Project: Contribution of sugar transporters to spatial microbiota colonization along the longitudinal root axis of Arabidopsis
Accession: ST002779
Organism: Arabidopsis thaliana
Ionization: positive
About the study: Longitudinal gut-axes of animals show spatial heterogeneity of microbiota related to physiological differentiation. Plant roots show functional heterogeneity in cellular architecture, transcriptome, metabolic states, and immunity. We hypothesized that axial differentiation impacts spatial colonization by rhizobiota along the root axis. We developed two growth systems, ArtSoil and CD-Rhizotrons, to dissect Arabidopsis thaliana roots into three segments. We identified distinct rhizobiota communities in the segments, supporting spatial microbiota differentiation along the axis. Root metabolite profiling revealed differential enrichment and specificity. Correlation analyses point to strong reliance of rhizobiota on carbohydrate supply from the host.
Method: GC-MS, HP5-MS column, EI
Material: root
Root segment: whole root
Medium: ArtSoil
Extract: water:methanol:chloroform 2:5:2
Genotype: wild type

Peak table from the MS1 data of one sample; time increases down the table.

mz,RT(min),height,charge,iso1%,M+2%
159.085,5.22,7.2e3,-,-,-
117.041,5.22,4.1e3,-,-,-
229.075,5.23,2.0e4,1,13,5
140.032,5.23,1.2e4,-,-,-
103.056,5.23,1.0e4,-,-,-
120.063,5.23,8.6e3,-,-,-
90.036,5.23,6.5e3,-,-,-
143.014,5.23,6.4e3,-,-,-
118.048,5.23,8.7e3,-,-,-
100.017,5.23,7.6e3,-,-,-
126.016,5.25,5.3e3,-,-,-
102.033,5.26,3.5e3,-,-,-
88.057,5.26,3.2e4,-,-,-
199.052,5.26,3.1e4,-,-,-
76.026,5.26,2.7e4,-,-,-
110.021,5.26,1.9e4,1,15,-
81.015,5.26,1.8e4,-,-,-
60.027,5.26,1.6e4,-,-,-
72.038,5.26,1.6e4,-,-,-
119.075,5.26,1.6e4,-,-,-
177.106,5.26,1.5e4,-,-,-
157.058,5.26,1.4e4,1,7,-
61.013,5.26,1.2e4,-,-,-
125.032,5.26,1.2e4,-,-,-
123.037,5.26,1.1e4,-,-,-
156.051,5.26,1.1e4,-,-,-
96.008,5.26,9.2e3,-,-,-
63.006,5.26,9.1e3,-,-,-
104.052,5.26,8.6e3,-,-,-
216.067,5.26,7.7e3,-,-,-
105.027,5.26,6.1e3,-,-,-
70.020,5.26,4.3e3,-,-,-
120.080,5.26,3.5e3,-,-,-
86.042,5.27,3.0e4,-,-,-
126.021,5.27,6.3e3,-,-,-
100.009,5.27,5.6e3,-,-,-
127.024,5.28,9.9e3,-,-,-
148.068,5.28,3.5e4,-,-,-
103.053,5.28,4.4e3,-,-,-
284.050,5.30,1.9e4,-,-,-
191.116,5.30,1.6e4,1,19,-
126.016,5.30,6.7e3,-,-,-
194.984,5.30,3.8e3,-,-,-
133.514,5.30,3.7e3,-,-,-
103.002,5.30,3.7e3,-,-,-
132.045,5.30,3.5e3,-,-,-
207.035,5.30,3.6e4,1,18,15
205.050,5.30,3.5e4,1,21,-
192.987,5.30,3.0e4,-,-,-
175.041,5.30,2.0e4,-,-,-
189.022,5.30,1.9e4,1,22,-
250.996,5.30,1.6e4,1,24,-
249.990,5.30,1.4e4,-,-,-
124.998,5.30,8.2e3,-,-,-
119.035,5.30,6.8e3,-,-,-
117.019,5.30,6.3e3,-,-,-
178.994,5.30,6.1e3,-,-,-
118.998,5.30,6.0e3,-,-,-
115.005,5.30,6.0e3,-,-,-
285.048,5.30,6.0e3,-,-,-
234.974,5.30,5.5e3,-,-,-
102.967,5.30,5.3e3,-,-,-
203.003,5.30,4.8e3,-,-,-
162.972,5.30,4.7e3,-,-,-
299.063,5.30,3.8e3,-,-,-
86.998,5.30,3.6e3,-,-,-
176.040,5.30,3.5e3,-,-,-
131.038,5.30,2.1e4,-,-,-
262.116,5.30,1.4e4,-,-,-
159.113,5.30,5.5e3,-,-,-
174.046,5.30,4.8e3,-,-,-
222.216,5.31,3.6e3,-,-,-
160.043,5.31,2.7e4,1,11,-
100.010,5.31,3.9e3,-,-,-
101.064,5.36,3.6e3,-,-,-
89.041,5.36,2.6e4,-,-,-
73.124,5.36,1.2e4,-,-,-
119.075,5.36,1.0e4,1,13,-
103.054,5.36,4.1e3,-,-,-
144.084,5.38,7.0e3,-,-,-
159.108,5.39,5.5e3,-,-,-
235.100,5.42,6.4e3,-,-,-
133.039,5.42,3.4e3,-,-,-
117.072,5.43,1.2e4,-,-,-
89.042,5.44,1.4e4,1,11,-
69.069,5.44,8.0e3,-,-,-
84.026,5.45,5.7e3,-,-,-
128.076,5.46,2.5e4,-,-,-
83.006,5.46,1.6e4,-,-,-
60.029,5.46,8.5e3,-,-,-
85.022,5.46,6.1e3,-,-,-
98.028,5.46,3.7e3,-,-,-
129.077,5.46,3.5e3,-,-,-
116.053,5.49,1.7e4,-,-,-
144.048,5.49,1.3e4,1,16,-
100.057,5.49,7.6e3,-,-,-
88.022,5.49,5.8e3,-,-,-
129.038,5.49,4.9e3,-,-,-
131.038,5.51,1.1e4,-,-,-
265.021,5.53,1.3e4,-,-,-
248.990,5.53,7.1e3,-,-,-
191.002,5.53,4.4e3,-,-,-
266.021,5.53,4.1e3,-,-,-
67.054,5.55,7.9e3,1,12,-
82.078,5.55,6.6e3,-,-,-
83.085,5.55,4.8e3,-,-,-
119.076,5.56,3.7e4,1,11,5
61.011,5.56,1.8e4,-,-,-
92.018,5.56,4.1e3,-,-,-
122.064,5.56,3.5e3,-,-,-
207.032,5.63,1.1e4,-,-,-
129.037,5.65,4.9e3,-,-,-
102.073,5.71,1.6e4,-,-,-
150.066,5.74,3.4e3,-,-,-
160.079,5.74,2.1e4,1,12,6
86.059,5.74,1.7e4,1,13,-
75.104,5.74,1.2e4,-,-,-
142.069,5.74,1.0e4,-,-,-
89.036,5.74,4.8e3,-,-,-
116.053,5.74,3.5e3,-,-,-
131.087,5.76,2.2e4,-,-,-
88.057,5.81,3.7e3,-,-,-
122.006,5.83,1.2e4,1,12,4
136.026,5.83,5.2e3,-,-,-
97.046,5.83,3.8e3,-,-,-
166.069,5.83,3.2e4,-,-,-
78.030,5.83,2.9e4,-,-,-
167.075,5.83,1.5e4,-,-,-
191.003,5.86,2.7e4,1,20,29
225.044,5.86,2.2e4,1,22,14
279.073,5.86,1.4e4,-,-,-
247.011,5.86,1.1e4,-,-,-
210.029,5.86,1.0e4,-,-,-
263.041,5.86,7.1e3,1,30,-
189.023,5.86,6.9e3,1,22,-
133.016,5.86,5.8e3,-,-,-
265.053,5.86,4.6e3,-,-,-
133.045,5.86,4.5e3,-,-,-
176.989,5.86,4.1e3,-,-,-
211.023,5.86,3.5e3,-,-,-
280.072,5.86,4.2e3,-,-,-
117.021,5.86,3.5e3,-,-,-
154.032,5.87,1.0e4,-,-,-
174.059,5.97,1.6e4,-,-,-
89.041,5.97,4.9e3,-,-,-
74.018,5.97,4.8e3,-,-,-
295.104,5.97,5.1e3,-,-,-
72.053,5.99,7.9e3,-,-,-
151.057,6.02,8.2e3,1,19,10
71.085,6.02,4.6e3,-,-,-
279.073,6.05,3.0e4,1,28,18
247.010,6.05,2.3e4,-,-,-
210.029,6.05,2.0e4,-,-,-
193.012,6.05,1.6e4,1,15,12
189.022,6.05,1.4e4,1,24,-
133.015,6.05,1.3e4,-,-,-
192.003,6.05,1.2e4,-,-,-
176.988,6.05,9.3e3,1,21,19
265.053,6.05,9.0e3,1,23,-
133.045,6.05,8.9e3,-,-,-
211.022,6.05,7.2e3,-,-,-
117.020,6.05,6.4e3,-,-,-
248.010,6.05,6.1e3,-,-,-
162.971,6.05,5.4e3,-,-,-
203.037,6.05,5.2e3,1,24,-
249.014,6.05,4.7e3,-,-,-
264.043,6.05,4.5e3,-,-,-
205.052,6.05,4.2e3,-,-,-
115.004,6.05,4.1e3,-,-,-
164.984,6.05,3.6e3,-,-,-
263.041,6.06,1.4e4,-,-,-
118.998,6.06,4.4e3,-,-,-
119.033,6.06,3.7e3,-,-,-
110.021,6.06,3.3e4,1,4,-
78.027,6.06,2.4e4,-,-,-
72.039,6.06,2.0e4,-,-,-
131.066,6.06,1.6e4,-,-,-
60.025,6.06,1.3e4,-,-,-
64.012,6.06,1.3e4,-,-,-
63.006,6.06,1.3e4,-,-,-
187.090,6.06,1.0e4,1,13,-
118.048,6.06,7.8e3,-,-,-
88.057,6.06,5.5e3,-,-,-
104.014,6.06,4.5e3,-,-,-
88.018,6.06,3.9e3,-,-,-
100.021,6.06,3.9e3,-,-,-
70.019,6.06,3.5e3,-,-,-
69.069,6.06,3.7e3,-,-,-
131.035,6.10,3.6e4,1,15,-
219.087,6.10,3.2e4,1,20,10
192.091,6.10,2.6e4,-,-,-
88.034,6.10,1.7e4,-,-,-
193.090,6.10,9.9e3,1,13,-
151.044,6.10,7.0e3,-,-,-
103.004,6.10,6.2e3,-,-,-
70.022,6.10,3.8e3,-,-,-
133.039,6.10,3.5e4,-,-,-
150.054,6.10,1.1e4,-,-,-
61.011,6.10,1.1e4,-,-,-
175.062,6.10,1.1e4,1,17,9
129.037,6.10,1.0e4,-,-,-
101.041,6.10,9.6e3,-,-,-
66.521,6.10,7.7e3,-,-,-
115.005,6.10,7.7e3,-,-,-
67.017,6.10,6.8e3,-,-,-
203.056,6.10,6.4e3,-,-,-
87.026,6.10,4.1e3,-,-,-
129.072,6.11,8.6e3,-,-,-
173.100,6.12,5.3e3,1,17,-
143.052,6.12,4.1e3,-,-,-
115.057,6.13,2.3e4,1,13,-
168.065,6.13,8.9e3,1,13,-
108.025,6.13,6.3e3,-,-,-
135.045,6.13,5.6e3,-,-,-
77.101,6.13,3.9e3,-,-,-
153.048,6.14,1.7e4,1,13,5
167.064,6.14,3.9e3,-,-,-
221.085,6.17,7.8e3,-,-,-
117.037,6.19,3.5e4,-,-,-
131.048,6.19,1.7e4,-,-,-
75.104,6.19,1.2e4,-,-,-
129.038,6.19,8.8e3,-,-,-
81.070,6.19,4.6e3,1,13,-
118.043,6.19,4.4e3,-,-,-
132.057,6.19,3.7e3,-,-,-
105.032,6.24,3.4e3,-,-,-
66.021,6.25,2.4e4,-,-,-
205.072,6.25,1.5e4,1,19,-
133.046,6.25,1.5e4,-,-,-
161.082,6.25,1.0e4,-,-,-
177.076,6.26,2.4e4,1,18,10
150.053,6.26,5.2e3,-,-,-
207.033,6.27,1.1e4,1,25,-
79.122,6.38,4.8e3,-,-,-
156.084,6.38,4.8e3,-,-,-
146.070,6.38,3.8e3,-,-,-
154.032,6.39,1.2e4,1,16,-
110.022,6.40,8.6e3,1,7,-
128.083,6.40,6.3e3,-,-,-
69.041,6.40,3.8e3,-,-,-
71.061,6.40,9.1e3,-,-,-
217.073,6.41,1.1e4,1,20,8
170.025,6.41,5.4e3,1,12,-
173.099,6.45,1.1e4,1,14,5
117.072,6.45,7.6e3,-,-,-
155.088,6.45,7.0e3,-,-,-
115.057,6.45,4.9e3,-,-,-
144.096,6.45,4.2e3,-,-,-
154.032,6.45,2.0e4,1,14,5
201.131,6.50,5.0e3,1,15,-
113.096,6.50,1.2e4,1,8,-
95.085,6.50,6.4e3,1,10,-
71.085,6.52,4.8e3,-,-,-
105.033,6.53,2.8e4,1,10,-
136.051,6.53,6.5e3,1,8,-
92.062,6.53,3.8e3,-,-,-
244.043,6.56,2.5e4,1,18,8
151.041,6.56,1.6e4,-,-,-
103.056,6.56,5.5e3,-,-,-
69.069,6.56,4.2e3,-,-,-
274.054,6.56,4.0e3,1,17,13
151.998,6.56,3.7e3,-,-,-
187.152,6.56,9.5e3,-,-,-
190.108,6.57,6.8e3,-,-,-
103.019,6.57,4.1e3,-,-,-
100.057,6.57,3.6e3,-,-,-
204.088,6.58,1.5e4,-,-,-
155.016,6.75,1.2e4,1,14,8
240.033,6.75,8.8e3,1,20,9
225.060,6.75,8.6e3,1,22,13
204.088,6.75,6.0e3,-,-,-
278.107,6.75,5.9e3,1,27,15
332.078,6.75,5.7e3,1,30,13
88.019,6.75,4.9e3,-,-,-
103.074,6.75,4.9e3,-,-,-
221.084,6.75,4.7e3,1,23,17
73.124,6.75,4.6e3,1,8,-
176.092,6.75,4.3e3,1,21,-
105.019,6.75,4.3e3,-,-,-
97.089,6.75,1.5e4,1,8,-
154.123,6.75,1.3e4,1,13,-
139.136,6.75,1.2e4,1,8,-
82.066,6.75,9.2e3,-,-,-
124.112,6.75,9.1e3,1,10,-
169.147,6.75,7.7e3,1,12,-
67.054,6.75,5.5e3,-,-,-
69.069,6.75,4.6e3,-,-,-
81.069,6.75,4.5e3,-,-,-
96.084,6.75,4.0e3,-,-,-
87.067,6.75,3.9e3,-,-,-
94.066,6.75,3.9e3,-,-,-
83.085,6.75,1.2e4,1,11,-
169.146,6.75,7.3e3,1,13,-
126.091,6.75,4.5e3,-,-,-
325.115,6.80,1.3e4,1,36,20
265.021,6.80,7.8e3,1,28,26
207.032,6.80,7.3e3,-,-,-
248.989,6.80,5.3e3,1,23,-
94.066,6.81,3.6e3,-,-,-
139.136,6.82,1.1e4,-,-,-
124.112,6.82,9.9e3,1,11,-
82.066,6.82,8.2e3,-,-,-
67.054,6.82,5.4e3,-,-,-
81.069,6.82,4.6e3,-,-,-
69.068,6.82,4.4e3,-,-,-
96.083,6.82,4.2e3,-,-,-
94.065,6.82,3.9e3,-,-,-
97.089,6.82,1.3e4,1,9,-
83.085,6.82,1.2e4,1,10,-
154.123,6.82,1.2e4,1,11,-
169.146,6.82,6.9e3,1,13,-
126.091,6.82,4.0e3,-,-,-
100.038,6.84,5.1e3,-,-,-
147.174,6.85,4.2e3,-,-,-
131.084,6.86,5.0e3,1,16,-
156.048,6.87,5.2e3,-,-,-
72.039,6.89,7.1e3,-,-,-
190.084,6.89,6.5e3,-,-,-
175.061,6.89,5.8e3,-,-,-
219.051,6.89,3.6e3,-,-,-
66.021,6.89,9.1e3,-,-,-
133.016,6.89,6.4e3,-,-,-
133.044,6.89,4.3e3,-,-,-
145.068,6.89,5.9e3,-,-,-
173.063,6.90,4.2e3,-,-,-
125.042,6.92,1.3e4,-,-,-
169.032,6.92,5.9e3,1,14,-
225.060,6.92,5.7e3,1,19,-
110.021,6.93,7.3e3,1,9,-
221.084,6.93,3.6e3,1,18,18
152.053,6.96,1.1e4,1,16,7
167.076,6.96,3.5e3,-,-,-
147.174,6.97,3.8e3,-,-,-
164.078,7.01,1.5e4,-,-,-
61.015,7.01,3.6e4,-,-,-
60.032,7.01,3.5e4,-,-,-
102.032,7.01,3.2e4,-,-,-
66.021,7.01,3.2e4,-,-,-
130.055,7.01,3.1e4,-,-,-
117.052,7.01,3.1e4,-,-,-
76.028,7.01,2.9e4,-,-,-
103.003,7.01,2.5e4,-,-,-
88.028,7.01,2.4e4,-,-,-
70.021,7.01,2.2e4,-,-,-
188.057,7.01,2.0e4,-,-,-
104.050,7.01,2.0e4,-,-,-
118.028,7.01,1.9e4,-,-,-
105.023,7.01,1.8e4,-,-,-
175.050,7.01,1.8e4,-,-,-
164.076,7.01,1.7e4,-,-,-
71.031,7.01,1.5e4,-,-,-
116.017,7.01,1.4e4,-,-,-
158.010,7.01,1.1e4,1,17,-
113.024,7.01,1.1e4,-,-,-
136.045,7.01,1.0e4,-,-,-
120.035,7.01,1.0e4,-,-,-
143.994,7.01,8.6e3,1,19,-
176.042,7.01,8.6e3,-,-,-
223.081,7.01,7.8e3,-,-,-
86.972,7.01,7.4e3,-,-,-
121.026,7.01,7.2e3,-,-,-
99.017,7.01,7.1e3,-,-,-
129.978,7.01,6.1e3,-,-,-
87.004,7.01,5.9e3,-,-,-
165.064,7.01,5.6e3,-,-,-
104.003,7.01,5.6e3,-,-,-
66.521,7.01,5.6e3,-,-,-
62.998,7.01,5.0e3,-,-,-
147.440,7.01,5.0e3,-,-,-
189.066,7.01,4.9e3,-,-,-
144.067,7.01,4.6e3,-,-,-
114.023,7.01,4.5e3,-,-,-
113.946,7.01,4.3e3,-,-,-
147.411,7.01,4.0e3,-,-,-
67.018,7.01,3.6e3,-,-,-
84.997,7.01,3.4e3,-,-,-
177.075,7.03,5.3e3,-,-,-
219.087,7.03,4.3e3,-,-,-
359.068,7.03,4.5e3,-,-,-
356.235,7.03,3.4e3,-,-,-
268.996,7.03,3.3e4,-,-,-
250.972,7.03,1.2e4,1,27,-
339.040,7.03,1.1e4,1,37,25
155.052,7.03,1.1e4,-,-,-
248.989,7.03,8.6e3,1,27,-
323.009,7.03,8.6e3,1,30,-
269.995,7.03,7.3e3,-,-,-
191.002,7.03,6.4e3,1,24,-
153.992,7.03,6.0e3,-,-,-
281.052,7.03,3.8e3,-,-,-
325.017,7.03,3.7e3,1,30,-
192.987,7.04,4.8e3,-,-,-
285.011,7.04,3.7e3,-,-,-
207.033,7.04,6.6e3,-,-,-
113.083,7.04,6.1e3,-,-,-
142.069,7.05,1.5e4,1,14,-
262.147,7.07,5.5e3,1,26,-
147.174,7.07,4.5e3,-,-,-
71.049,7.09,1.2e4,-,-,-
101.042,7.09,6.4e3,-,-,-
